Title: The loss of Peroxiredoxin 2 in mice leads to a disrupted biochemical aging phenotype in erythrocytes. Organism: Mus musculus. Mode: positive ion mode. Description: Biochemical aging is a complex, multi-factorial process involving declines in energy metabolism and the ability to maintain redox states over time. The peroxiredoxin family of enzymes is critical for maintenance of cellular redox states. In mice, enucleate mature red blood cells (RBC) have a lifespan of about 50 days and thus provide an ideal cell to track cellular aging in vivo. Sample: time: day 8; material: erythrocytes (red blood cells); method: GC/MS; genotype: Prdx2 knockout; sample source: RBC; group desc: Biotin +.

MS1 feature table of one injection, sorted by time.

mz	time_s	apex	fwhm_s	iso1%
281.2	399	1.6e5	2	-
56.2	401	6.1e4	2	-
209.3	402	8.1e4	2	-
206.4	403	1.1e5	1	-
95.9	403	6.1e4	2	-
110.2	403	6.1e4	2	-
149.1	405	8.7e4	2	-
410.3	405	2.1e5	1	34
225.1	405	2.0e5	1	20
248.9	405	1.0e5	2	24
189.3	405	7.5e4	2	-
146.0	405	7.4e4	1	-
131.2	405	7.4e4	1	-
188.2	405	6.9e4	1	-
294.6	405	6.6e4	2	-
278.9	406	1.4e5	2	-
69.0	406	1.3e5	9	-
229.1	406	1.3e5	1	-
151.1	406	1.3e5	1	-
186.3	406	1.3e5	1	-
296.2	406	1.3e5	1	-
70.0	406	1.2e5	1	-
193.2	406	1.1e5	3	-
283.1	406	8.9e4	2	-
130.9	406	8.7e4	2	-
59.1	406	8.6e4	3	-
282.1	406	8.6e4	3	-
232.1	406	8.1e4	1	-
71.2	406	8.0e4	2	-
266.1	406	7.0e4	1	-
191.1	406	1.7e5	3	-
221.1	406	1.1e5	3	-
192.2	406	9.8e4	2	-
267.1	406	7.2e4	2	30
280.3	406	1.2e5	2	-
281.1	407	2.8e5	3	-
299.1	407	2.5e5	1	-
168.1	407	2.3e5	1	16
279.1	407	2.1e5	1	-
211.1	407	1.6e5	1	-
297.2	407	1.2e5	1	-
300.1	407	1.1e5	1	-
205.6	407	1.1e5	2	-
265.1	407	9.6e4	3	-
248.1	407	8.3e4	1	-
322.1	407	7.2e4	2	-
301.1	407	6.6e4	2	33
323.1	407	6.5e4	1	27
298.2	407	6.1e4	2	-
205.1	407	1.1e5	2	-
186.2	407	9.5e4	1	-
294.0	407	7.6e4	3	-
144.1	407	1.4e5	1	-
100.3	407	7.9e4	2	-
149.3	409	7.1e4	2	-
77.3	409	7.7e4	2	-
86.1	410	1.7e5	2	-
192.2	410	6.8e4	3	-
146.3	410	6.4e4	3	-
221.2	410	6.4e4	2	-
68.5	411	8.9e4	1	-
76.2	412	7.8e4	4	-
221.1	413	9.6e4	1	-
267.1	413	8.1e4	2	23
76.0	413	8.0e4	4	-
299.1	413	6.7e4	1	-
191.1	414	1.1e5	2	-
340.1	414	6.1e4	1	-
217.5	415	1.7e5	1	-
133.0	415	1.6e5	2	-
188.8	415	7.5e4	1	-
188.2	415	2.8e5	1	22
100.0	415	2.7e5	1	-
278.3	415	1.5e5	1	-
59.2	415	1.5e5	1	-
216.2	415	1.3e5	1	-
116.2	415	1.2e5	1	-
201.9	415	1.1e5	1	-
132.0	415	1.0e5	1	-
103.1	415	9.8e4	1	-
117.1	415	8.7e4	2	-
240.3	415	2.5e5	1	-
255.2	415	2.4e5	1	-
257.2	415	1.9e5	1	29
239.4	415	1.3e5	1	-
114.2	415	1.1e5	1	-
131.2	415	9.4e4	2	-
86.1	415	8.9e4	1	-
70.0	415	8.4e4	1	-
55.2	415	7.0e4	1	-
113.8	415	7.0e4	2	-
111.8	415	6.4e4	1	-
113.1	415	2.4e5	1	-
182.2	415	1.1e5	1	-
58.2	415	9.0e4	2	-
213.3	415	7.6e4	1	-
215.3	415	6.5e4	1	-
239.0	415	6.2e4	1	-
70.9	415	6.2e4	2	-
117.1	417	7.1e4	2	-
215.3	417	6.3e4	2	-
221.2	418	1.3e5	1	-
193.2	418	7.2e4	2	-
192.0	418	7.2e4	2	-
71.2	418	6.0e4	2	-
146.4	419	9.0e4	5	-
76.1	419	6.3e4	1	-
281.1	419	1.2e5	1	-
133.1	419	7.9e4	1	-
149.0	420	7.3e4	3	-
120.0	420	6.5e4	3	-
149.3	422	6.5e4	4	-
96.0	422	8.1e4	2	-
172.2	422	2.4e5	1	-
59.2	422	7.6e4	1	-
99.9	422	6.1e4	2	-
98.3	422	5.9e4	2	-
58.2	423	1.4e5	1	-
126.2	423	1.3e5	1	-
117.2	423	1.0e5	1	13
100.2	423	9.5e4	2	-
71.2	423	8.5e4	1	-
115.1	423	7.8e4	1	-
131.1	423	7.4e4	2	-
214.7	423	7.2e4	2	-
56.1	423	6.1e4	2	-
86.3	423	8.2e4	2	-
66.1	423	7.8e4	1	-
148.2	423	1.1e5	2	-
299.0	424	6.2e4	2	-
99.1	425	9.4e4	1	-
68.7	425	1.6e5	2	-
195.0	425	6.4e4	2	17
193.2	426	7.9e4	2	-
191.2	426	7.5e4	1	-
110.1	426	7.2e4	2	-
77.0	426	2.6e5	2	-
56.2	426	1.7e5	2	-
111.1	426	1.5e5	2	-
296.1	426	1.3e5	1	-
54.0	426	1.2e5	1	-
68.1	426	9.1e4	2	-
84.1	426	8.1e4	2	-
209.1	426	7.7e4	2	25
55.1	426	6.5e4	3	-
120.1	426	6.5e4	2	-
111.5	426	2.0e5	2	-
101.1	426	7.0e4	2	-
117.0	427	2.8e5	1	15
291.2	427	1.4e5	1	-
148.3	427	8.5e4	3	-
101.4	427	7.1e4	2	-
100.0	427	6.9e4	3	-
72.2	427	2.8e5	2	-
292.4	427	9.7e4	1	29
220.2	427	9.6e4	2	-
57.0	427	6.0e4	1	-
221.2	427	1.0e5	2	-
131.2	427	6.9e4	2	-
71.3	427	6.1e4	1	-
281.1	428	1.3e5	2	-
145.9	428	7.1e4	3	-
206.4	430	7.0e4	1	-
96.1	430	6.4e4	2	-
191.0	431	1.2e5	3	-
208.2	431	1.1e5	3	-
131.0	432	7.8e4	1	-
193.2	432	6.0e4	4	-
86.2	432	9.9e4	2	-
148.1	433	1.3e5	2	-
76.1	433	6.0e4	3	-
206.0	434	6.4e4	2	-
96.3	435	6.2e4	2	-
76.4	435	9.8e4	2	-
282.3	435	8.2e4	2	-
112.0	436	1.7e5	2	15
133.1	436	8.6e4	2	-
146.6	436	1.6e5	2	-
209.1	436	1.0e5	1	21
56.1	436	7.0e4	2	-
58.2	437	1.4e5	1	-
86.1	437	6.3e4	2	-
96.1	438	7.6e4	1	-
281.2	438	9.1e4	2	-
373.1	438	7.5e4	2	-
114.2	439	9.8e4	1	-
209.1	440	1.1e5	3	-
269.2	440	5.9e4	2	-
56.1	440	6.5e4	1	-
206.2	440	9.5e4	1	-
66.1	441	7.2e4	1	-
188.2	441	6.6e4	2	-
86.2	441	1.6e5	2	-
74.6	441	6.4e4	2	-
281.3	442	8.0e4	1	-
69.4	442	6.0e4	3	-
146.2	442	8.6e4	2	-
66.0	443	7.0e4	1	-
281.0	443	9.7e4	10	-
70.0	443	6.2e4	1	-
